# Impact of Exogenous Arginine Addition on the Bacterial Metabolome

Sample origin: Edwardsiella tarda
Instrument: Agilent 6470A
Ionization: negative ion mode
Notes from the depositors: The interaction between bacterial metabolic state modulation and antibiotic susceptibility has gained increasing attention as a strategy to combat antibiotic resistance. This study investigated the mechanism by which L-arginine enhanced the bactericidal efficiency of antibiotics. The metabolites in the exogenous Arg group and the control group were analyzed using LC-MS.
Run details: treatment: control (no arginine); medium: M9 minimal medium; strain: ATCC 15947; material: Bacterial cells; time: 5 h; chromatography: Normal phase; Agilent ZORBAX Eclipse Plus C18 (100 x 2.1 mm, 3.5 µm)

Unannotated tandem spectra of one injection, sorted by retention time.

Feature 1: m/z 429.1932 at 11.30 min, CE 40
peak_mz|intensity [%]
283.2643|100.00
385.2049|46.09
341.2186|30.93
152.9940|15.83

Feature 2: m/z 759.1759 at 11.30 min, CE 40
peak_mz|intensity [%]
112.9842|100.00
248.9604|28.34
283.2647|25.88
351.2515|25.27
487.2267|16.13
316.9461|9.86
180.9716|9.47
419.2382|8.10
224.8341|6.23
224.8130|6.19
555.2133|5.33
54.9296|4.64

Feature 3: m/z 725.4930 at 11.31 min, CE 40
peak_mz|intensity [%]
112.9843|100.00
283.2638|89.60
351.2515|65.58
316.9475|39.55
248.9602|27.03
180.9722|15.62
115.9195|15.43
384.9353|15.33
130.9431|13.50
589.5182|10.11
78.9578|6.12
116.9195|5.00

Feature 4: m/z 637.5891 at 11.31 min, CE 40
peak_mz|intensity [%]
78.9578|100.00
152.9949|85.45
614.3635|24.60
367.2782|22.90
79.9708|20.01
88.8972|18.93

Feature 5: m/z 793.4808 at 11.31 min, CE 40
peak_mz|intensity [%]
112.9843|100.00
283.2639|75.24
351.2516|65.48
316.9476|21.39
248.9599|20.42
384.9359|14.44
180.9714|10.06
419.2395|8.01
589.5248|8.00
130.9429|7.08
115.9192|5.65
524.5651|5.18
778.5115|4.84
155.8205|4.36
122.9040|4.19
674.6456|4.17

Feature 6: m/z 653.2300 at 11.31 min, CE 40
peak_mz|intensity [%]
281.2483|100.00
449.2688|55.86
517.2552|41.85
78.9580|37.62
174.9555|26.46
112.9845|26.42
328.9943|17.81
310.9882|16.60
496.3362|16.26
115.9193|16.15
218.7926|15.87
493.3969|15.56
245.7291|14.26
62.9474|13.79
113.0098|12.68

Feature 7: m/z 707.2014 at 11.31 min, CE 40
peak_mz|intensity [%]
267.2323|100.00
218.2709|83.54
112.9844|44.75
503.2362|44.48
435.2517|24.46
167.0102|13.81
423.6603|9.01
351.2479|7.71

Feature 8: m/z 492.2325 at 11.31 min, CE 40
peak_mz|intensity [%]
267.2330|100.00
227.2008|90.04
295.2637|51.86
152.9947|42.04
78.9578|39.31
424.2477|35.79
218.2701|24.65
256.2365|7.94
140.0107|6.32
196.0375|5.67
116.9275|5.34
255.2323|5.22
228.2051|4.79

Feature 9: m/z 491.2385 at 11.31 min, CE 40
peak_mz|intensity [%]
255.2327|100.00
423.2488|69.73
116.9272|36.62
267.2342|28.25
227.2022|23.95
78.9579|17.85
152.9949|16.60
415.4044|9.35
167.0105|9.31
218.2746|7.51
383.3579|7.13
110.9840|6.30
76.9300|6.12

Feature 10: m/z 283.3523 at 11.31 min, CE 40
peak_mz|intensity [%]
283.2644|100.00
283.3391|1.38
283.1689|0.88
283.3239|0.75

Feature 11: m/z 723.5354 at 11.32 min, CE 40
peak_mz|intensity [%]
115.9194|100.00
217.7887|54.05
130.9427|49.85
100.9321|20.75
641.5328|5.58
285.0724|4.24

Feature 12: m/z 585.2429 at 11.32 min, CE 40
peak_mz|intensity [%]
281.2482|100.00
449.2657|56.45
218.2615|40.33
517.2564|22.69
167.0103|15.33
78.9577|15.22
174.9550|12.90
152.9942|8.16
112.9845|7.89
450.2660|7.36
130.9426|6.98
157.1270|5.73
262.9401|5.58
339.0594|5.42
213.0830|5.32
414.9695|5.19
175.0621|4.74
115.9186|4.74

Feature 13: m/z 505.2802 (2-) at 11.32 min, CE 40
peak_mz|intensity [%]
267.2328|100.00
218.0301|62.79
253.2171|62.55
115.9194|62.50
130.9427|56.05
437.2575|49.29
269.2403|47.88
152.9947|40.14
268.2358|33.86
164.9258|32.64
78.9579|30.03
505.2780|22.47
174.9551|20.59
100.9324|13.72
232.9135|11.32
300.9017|10.74
146.9603|9.25
167.0104|8.88

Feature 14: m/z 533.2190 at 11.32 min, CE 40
peak_mz|intensity [%]
397.2435|100.00
268.2358|83.25
465.2870|70.61
267.2325|54.74
158.9769|46.41
369.2486|43.46
78.9578|38.18
130.9827|24.69
114.9869|15.30
341.2549|14.71
115.9194|14.53
283.2655|14.14
167.0112|12.34
90.9323|11.82
130.9431|11.47
152.9959|10.64
370.1890|10.64
260.9040|10.50

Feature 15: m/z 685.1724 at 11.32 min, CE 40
peak_mz|intensity [%]
413.2211|100.00
174.9550|99.46
146.9599|65.33
481.2098|36.91
242.9434|34.67
118.9653|13.78
160.9759|10.85
310.9315|9.94
357.8031|9.33
373.2995|8.50
66.9854|7.82
105.9935|7.78

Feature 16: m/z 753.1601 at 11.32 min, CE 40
peak_mz|intensity [%]
174.9550|100.00
413.2223|77.15
146.9603|53.27
481.2088|45.19
242.9426|29.30
508.6849|11.56
224.8154|11.24
118.9646|10.86
234.8901|9.39
78.9577|8.09

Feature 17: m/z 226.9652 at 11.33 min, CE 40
peak_mz|intensity [%]
158.9775|100.00
130.9824|82.28
114.9874|18.16
102.9874|14.61
86.9925|12.32
70.9976|6.66
142.9916|4.48
159.9791|4.05

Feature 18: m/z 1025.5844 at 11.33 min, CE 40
peak_mz|intensity [%]
152.9946|100.00
78.9577|70.17
267.2325|55.57
1025.5863|32.20
560.2983|27.83
96.9683|7.28

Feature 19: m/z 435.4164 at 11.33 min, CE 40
peak_mz|intensity [%]
267.2330|100.00
78.9577|6.70
167.0104|6.35
268.2361|5.32
110.9840|5.05

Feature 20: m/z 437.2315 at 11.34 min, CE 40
peak_mz|intensity [%]
269.2415|100.00
267.2327|51.32
268.2360|40.89
78.9578|20.53
164.9263|17.82
269.2106|16.87
115.9195|10.40
130.9430|9.22
167.0102|9.00
110.9840|8.86
219.8630|7.81
174.9550|7.63
152.9948|6.49
219.8368|5.43
232.9139|5.35

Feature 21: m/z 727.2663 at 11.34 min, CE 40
peak_mz|intensity [%]
295.2638|100.00
523.3041|59.86
152.9948|15.66
112.9843|13.39
694.5389|10.21
78.9581|8.80
310.9529|8.78
253.2175|7.82
132.8779|6.58
524.3114|6.40
245.0424|6.02
148.9558|5.99
516.9944|5.91
274.1118|5.73
174.9548|5.64
83.0081|5.56
176.9065|5.47

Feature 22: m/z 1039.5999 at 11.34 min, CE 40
peak_mz|intensity [%]
78.9577|100.00
152.9946|96.58
267.2325|73.19
1007.5772|51.86
96.9682|9.49
1008.5834|6.39
268.2366|4.65
174.9549|4.29

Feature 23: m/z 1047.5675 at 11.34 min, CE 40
peak_mz|intensity [%]
152.9947|100.00
267.2326|81.98
78.9578|59.33
1047.5703|43.16
217.8724|28.10
560.3024|9.09
112.9844|5.87
96.9684|4.78
267.2651|4.09

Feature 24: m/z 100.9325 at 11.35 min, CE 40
peak_mz|intensity [%]
100.9322|100.00
85.9995|2.43
83.9293|0.81

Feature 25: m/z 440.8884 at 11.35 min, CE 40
peak_mz|intensity [%]
174.9552|100.00
304.9128|85.16
146.9600|65.53
218.9823|30.08
118.9655|7.79

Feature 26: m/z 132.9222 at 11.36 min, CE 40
peak_mz|intensity [%]
115.9195|100.00
132.9221|10.75
116.9194|9.74
117.9172|5.78
100.9322|5.68

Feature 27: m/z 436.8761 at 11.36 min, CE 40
peak_mz|intensity [%]
268.2363|100.00
267.2327|28.78
78.9577|9.84
269.2415|7.19
167.0102|6.55
110.9839|6.29

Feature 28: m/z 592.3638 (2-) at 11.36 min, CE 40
peak_mz|intensity [%]
296.2670|100.00
524.3068|84.81
279.2324|39.77
295.2636|37.55
152.9946|33.42
218.2479|17.77
267.2314|8.86
174.9547|7.83
280.2345|5.30

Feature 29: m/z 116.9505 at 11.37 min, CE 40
peak_mz|intensity [%]
99.9246|100.00
100.9247|26.10

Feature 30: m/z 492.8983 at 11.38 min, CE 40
peak_mz|intensity [%]
267.2329|100.00
227.2010|59.81
295.2642|45.09
152.9948|37.11
78.9578|36.82
288.9360|21.61
174.9551|15.00
424.2480|12.46
268.2351|9.92
146.9600|6.35
218.2444|6.19
228.2047|5.62
158.9774|5.40
296.2677|5.13
196.0372|4.93

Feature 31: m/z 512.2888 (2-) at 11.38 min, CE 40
peak_mz|intensity [%]
267.2329|100.00
152.9947|28.86
512.2878|23.29
78.9578|11.40
757.3466|11.37
268.2363|7.31
217.8464|7.28
603.3444|5.14

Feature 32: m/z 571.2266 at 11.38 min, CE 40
peak_mz|intensity [%]
267.2329|100.00
435.2514|51.61
503.2370|27.22
174.9553|26.90
304.9142|15.84
146.9603|15.58
218.9815|15.56
434.8713|14.89
167.0108|9.26
78.9579|8.99
110.9840|6.92
112.9845|5.73
366.9095|4.88

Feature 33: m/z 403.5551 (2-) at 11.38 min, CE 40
peak_mz|intensity [%]
267.2325|100.00
78.9578|78.03
130.9429|52.10
115.9193|32.96
198.9311|22.90
134.0460|20.00
152.9950|16.09
403.5548|12.96
100.9323|12.33
268.2356|7.56
158.9240|6.95
96.9685|5.38
728.1580|5.36
336.0303|5.30

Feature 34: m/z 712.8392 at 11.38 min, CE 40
peak_mz|intensity [%]
174.9551|100.00
304.9131|84.96
146.9599|50.29
372.9008|30.22
152.9950|18.37
78.9577|17.96
440.8893|15.76
644.2968|6.61
695.2808|5.40
118.9633|4.42
236.9474|4.33

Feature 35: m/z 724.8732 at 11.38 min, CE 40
peak_mz|intensity [%]
112.9842|100.00
115.9192|61.82
316.9467|49.58
248.9599|32.40
130.9432|24.22
384.9354|17.98
100.9328|17.77
180.9731|13.94
174.9556|13.49
116.9201|12.05
152.9947|9.22
78.9578|8.25
605.9016|8.01
131.9425|7.98
346.9619|6.32
82.9927|6.22
330.8846|6.05

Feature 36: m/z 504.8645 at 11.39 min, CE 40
peak_mz|intensity [%]
268.2362|100.00
436.2549|59.77
267.2327|51.42
164.9261|23.18
253.2171|19.27
78.9579|18.57
174.9550|14.82
232.9143|9.19
152.9951|9.09
300.9021|7.86
437.2614|7.50
218.1937|7.34
167.0106|6.96
110.9840|6.90
269.2418|6.43
242.9433|6.41
146.9605|6.26
136.9311|5.98

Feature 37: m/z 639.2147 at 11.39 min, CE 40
peak_mz|intensity [%]
267.2327|100.00
174.9551|85.89
434.8708|64.55
435.2514|48.97
146.9602|46.09
304.9124|35.13
503.2336|28.44
112.9848|17.70
167.0110|15.44
78.9579|15.32
366.9074|6.34
310.8816|6.22
544.5546|5.07
219.1584|4.71
100.0131|4.63

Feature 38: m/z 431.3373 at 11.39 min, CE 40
peak_mz|intensity [%]
158.9774|100.00
226.9654|55.62
130.9825|46.39
164.9265|26.49
294.8861|20.13
114.9875|15.91
136.9311|15.65
174.9550|15.60
304.9138|11.15
294.9516|10.94
159.9796|9.45
146.9608|7.12
227.9654|6.58
78.9580|6.47
227.2022|6.41
64.9241|5.89
295.2633|5.81
72.0416|5.38

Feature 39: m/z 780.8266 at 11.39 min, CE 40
peak_mz|intensity [%]
174.9549|100.00
304.9134|70.90
146.9598|47.24
217.9011|42.24
372.9015|23.68
440.8853|22.63
217.8760|7.99
78.9577|7.93
508.8770|5.73
583.9507|4.65
152.9950|4.57

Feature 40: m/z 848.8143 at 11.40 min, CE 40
peak_mz|intensity [%]
174.9553|100.00
304.9139|69.92
146.9599|42.85
440.8880|35.21
372.9041|22.94
508.8790|16.81
224.8279|9.42
78.9579|7.74
440.8329|7.70
342.8242|7.41
127.8548|6.82
224.8050|6.52
389.0935|6.25

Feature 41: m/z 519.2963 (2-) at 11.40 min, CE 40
peak_mz|intensity [%]
267.2327|100.00
78.9577|33.86
152.9948|33.03
167.0105|18.73
519.2968|17.77
217.8347|15.52
387.1616|14.04
771.3634|12.16
451.2701|8.76
178.9477|8.16
268.2357|7.79
164.9253|7.30
110.9837|6.95
253.2162|5.20
281.2486|4.70
254.2207|4.55
194.9362|4.03
268.9750|4.03

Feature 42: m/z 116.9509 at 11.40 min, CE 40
peak_mz|intensity [%]
99.9246|100.00
100.9246|25.85

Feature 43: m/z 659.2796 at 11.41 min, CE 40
peak_mz|intensity [%]
295.2639|100.00
523.3032|76.27
152.9951|25.20
78.9578|17.75
174.9557|11.65
146.9611|7.57
251.1568|7.23
112.9846|6.89
507.0192|6.74
504.6995|6.72

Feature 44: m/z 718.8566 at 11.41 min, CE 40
peak_mz|intensity [%]
174.9550|100.00
146.9601|38.50
242.9430|32.67
378.9190|28.00
310.9313|27.25
446.9105|4.44

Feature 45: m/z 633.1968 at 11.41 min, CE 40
peak_mz|intensity [%]
217.8066|100.00
174.9553|73.63
519.2067|68.75
78.9578|59.18
146.9601|53.37
164.9255|53.03
167.0106|44.97
387.1617|33.52
304.9136|32.64
217.8332|25.63
268.9759|20.42
434.8719|19.54
397.1904|19.17
118.9651|15.80
152.9952|15.77
587.1991|14.58
227.1999|12.10
110.9840|11.57

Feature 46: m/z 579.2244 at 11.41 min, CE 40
peak_mz|intensity [%]
218.0305|100.00
78.9578|86.18
174.9549|63.33
533.2199|57.57
102.9558|46.97
306.9144|46.63
152.9946|45.34
164.9262|37.62
146.9601|26.39
304.9132|25.93
268.9743|24.93
136.9308|23.06
401.1741|21.37
238.9303|20.89
167.0104|18.81
279.2338|18.69
180.9205|15.62
112.9844|15.21

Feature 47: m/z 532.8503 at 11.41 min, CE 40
peak_mz|intensity [%]
267.2327|100.00
464.2776|57.18
78.9576|23.14
268.2359|12.71
115.9194|11.77
218.2174|10.39
465.2798|9.29
130.9429|7.20
260.9028|6.99
196.0374|6.90
328.8912|6.90
140.0104|5.89
248.9014|5.81
218.2442|5.21
401.1781|4.82
100.9323|4.29
167.0104|4.28
174.9559|4.21

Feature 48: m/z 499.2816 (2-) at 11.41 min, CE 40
peak_mz|intensity [%]
158.9774|100.00
164.9265|89.55
294.8848|80.37
227.2007|76.81
174.9550|60.06
304.9136|55.91
226.9646|54.39
267.2338|52.05
152.9949|49.85
221.0532|40.97
146.9601|30.52
130.9827|30.03
78.9579|22.30
136.9312|19.51
499.2798|19.42
294.9521|19.26
114.9875|15.16
253.2163|10.52

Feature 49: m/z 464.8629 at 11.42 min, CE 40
peak_mz|intensity [%]
267.2329|100.00
78.9578|10.97
268.2361|9.06
196.0370|6.27

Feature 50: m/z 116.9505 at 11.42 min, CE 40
peak_mz|intensity [%]
99.9245|100.00
100.9247|27.79
116.9482|7.97
101.9227|4.16

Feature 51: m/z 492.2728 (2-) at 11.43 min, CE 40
peak_mz|intensity [%]
267.2327|100.00
227.2010|79.00
492.2662|63.04
295.2638|54.79
152.9947|42.70
424.2475|28.00
78.9577|25.61
174.9551|17.24
219.8817|14.77
288.9370|14.37
196.0376|7.37
256.2365|7.09
146.9602|6.81
158.9775|5.83
268.2366|4.92
717.3149|4.57

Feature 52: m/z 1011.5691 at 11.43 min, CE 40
peak_mz|intensity [%]
152.9947|100.00
78.9578|73.73
1011.5681|35.18
267.2323|32.42
253.2169|28.81
546.2831|18.68
560.2979|15.36
96.9684|9.26

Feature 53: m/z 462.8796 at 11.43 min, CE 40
peak_mz|intensity [%]
227.2005|100.00
267.2328|64.99
219.1310|59.91
395.2192|43.07
295.2639|36.21
174.9551|30.66
78.9578|25.00
146.9597|14.89
242.9431|14.56
294.2535|13.18
190.9268|12.93
152.9941|11.00
383.0424|7.54
156.9712|6.57

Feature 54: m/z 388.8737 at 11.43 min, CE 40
peak_mz|intensity [%]
218.2392|100.00
218.2122|72.22
174.9554|67.77
253.2180|67.04
146.9604|37.96
347.2321|19.46
290.2344|18.60
122.9489|17.72
104.0807|15.97

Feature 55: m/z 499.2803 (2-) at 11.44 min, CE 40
peak_mz|intensity [%]
164.9262|100.00
294.8844|84.47
218.3442|82.47
158.9775|80.18
304.9132|61.87
227.2012|59.18
174.9547|57.62
267.2326|51.22
146.9595|37.62
152.9945|37.33
226.9666|37.01
136.9308|33.59
130.9822|24.74
78.9578|22.07
362.8748|14.92
294.9528|12.74
576.2289|9.52
255.2341|9.37

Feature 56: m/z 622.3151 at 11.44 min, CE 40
peak_mz|intensity [%]
152.9947|100.00
78.9577|45.34
622.3140|35.18
267.2332|20.24
174.9550|13.27
354.0758|9.05
418.8931|8.33
304.9146|8.23
146.9598|7.82

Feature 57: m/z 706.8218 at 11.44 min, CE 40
peak_mz|intensity [%]
174.9551|100.00
434.8709|67.19
304.9135|55.86
146.9600|47.80
502.8596|15.89
267.2333|13.20
78.9578|7.68
503.2401|6.96

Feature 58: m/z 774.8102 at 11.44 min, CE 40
peak_mz|intensity [%]
174.9552|100.00
304.9130|56.74
434.8701|46.95
146.9600|45.87
502.8615|20.70
218.2552|15.81
267.2325|8.00
78.9578|6.93
112.9844|5.59
366.9035|5.18
168.2020|4.33
490.1240|4.14

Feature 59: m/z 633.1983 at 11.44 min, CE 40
peak_mz|intensity [%]
174.9553|100.00
146.9599|65.48
304.9126|53.17
434.8679|50.78
519.2043|40.97
78.9576|38.45
167.0106|37.38
164.9261|34.23
387.1618|26.83
397.1916|21.37
152.9948|17.74
194.9367|15.00
110.9838|12.98
136.9307|12.01
296.9689|9.46
587.1859|9.14
98.8515|8.03
202.9307|7.71

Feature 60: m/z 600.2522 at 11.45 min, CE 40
peak_mz|intensity [%]
267.2327|100.00
279.2326|88.04
78.9578|63.92
152.9946|60.79
464.2769|48.97
115.9193|32.32
328.8886|31.91
174.9549|27.86
532.2620|20.85
280.2369|20.80
260.9009|17.57
295.2270|17.54
533.2254|16.98
217.7535|16.09
224.8270|16.02
196.0358|15.64
191.9460|14.25
293.2107|12.98
